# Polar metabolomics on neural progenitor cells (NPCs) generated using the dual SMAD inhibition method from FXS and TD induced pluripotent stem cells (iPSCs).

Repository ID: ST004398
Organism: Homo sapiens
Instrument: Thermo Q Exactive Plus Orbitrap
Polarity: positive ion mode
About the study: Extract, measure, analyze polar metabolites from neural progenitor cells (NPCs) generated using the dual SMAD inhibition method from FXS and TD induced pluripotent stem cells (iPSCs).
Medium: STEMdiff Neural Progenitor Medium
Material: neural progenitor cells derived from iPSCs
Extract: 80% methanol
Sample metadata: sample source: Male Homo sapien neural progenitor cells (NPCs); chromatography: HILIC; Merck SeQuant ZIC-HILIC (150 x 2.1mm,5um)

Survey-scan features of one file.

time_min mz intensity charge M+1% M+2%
15.77 144.077 4.7e4 - - -
15.79 83.050 4.3e4 - - -
15.79 145.170 3.7e4 - - -
15.81 160.181 6.0e4 - - -
15.81 127.123 4.5e4 - - -
15.81 285.200 3.7e4 - - -
15.81 211.169 3.7e4 - - -
15.84 311.945 6.7e4 - - -
15.84 165.071 4.5e4 - - -
15.84 162.076 4.5e4 - - -
15.84 196.126 4.1e4 - - -
15.84 436.342 4.0e4 - - -
15.84 95.050 3.6e4 - - -
15.84 199.097 3.5e4 - - -
15.84 379.968 3.0e4 - - -
15.86 274.994 6.6e4 - - -
15.86 137.096 3.7e4 - - -
15.86 181.086 3.4e4 - - -
15.89 151.112 3.6e4 - - -
15.89 97.085 3.5e4 - - -
15.91 179.990 4.5e4 - - -
15.91 127.112 3.8e4 - - -
15.91 194.126 3.7e4 - - -
15.91 153.066 3.7e4 - - -
15.91 142.061 3.4e4 - - -
15.93 106.087 4.8e4 - - -
15.93 165.077 3.5e4 - - -
15.93 182.092 3.2e4 - - -
15.93 103.051 3.2e4 - - -
15.96 193.095 4.7e4 - - -
15.96 173.128 4.2e4 - - -
15.96 325.143 3.8e4 - - -
15.96 175.112 3.4e4 - - -
15.98 171.138 4.7e4 - - -
15.98 133.086 4.5e4 - - -
15.98 226.180 4.0e4 - - -
16.01 243.178 4.1e4 - - -
16.01 108.081 4.0e4 - - -
16.01 201.160 3.6e4 - - -
16.03 233.968 6.2e4 - - -
16.03 123.117 4.2e4 - - -
16.05 219.989 5.2e4 - - -
16.05 194.154 5.0e4 - - -
16.05 377.926 4.1e4 - - -
16.05 147.055 3.7e4 - - -
16.08 163.033 4.1e4 - - -
16.08 297.242 3.8e4 - - -
16.10 150.103 3.9e4 - - -
16.10 199.108 3.5e4 - - -
16.13 95.050 5.3e4 - - -
16.13 250.201 3.8e4 - - -
16.13 208.170 3.6e4 - - -
16.15 85.040 4.3e4 - - -
16.15 88.096 3.2e4 - - -
16.17 232.169 4.6e4 - - -
16.17 179.990 3.6e4 - - -
16.17 193.108 3.3e4 - - -
16.20 75.094 4.1e4 - - -
16.20 244.934 3.7e4 - - -
16.20 243.178 3.5e4 - - -
16.20 218.139 3.2e4 - - -
16.22 132.077 6.7e4 - - -
16.22 140.959 3.6e4 - - -
16.22 198.124 3.5e4 - - -
16.25 201.112 3.5e4 - - -
16.27 185.129 3.8e4 - - -
16.27 228.196 3.7e4 - - -
16.32 359.922 3.4e4 - - -
16.37 83.050 3.4e4 - - -
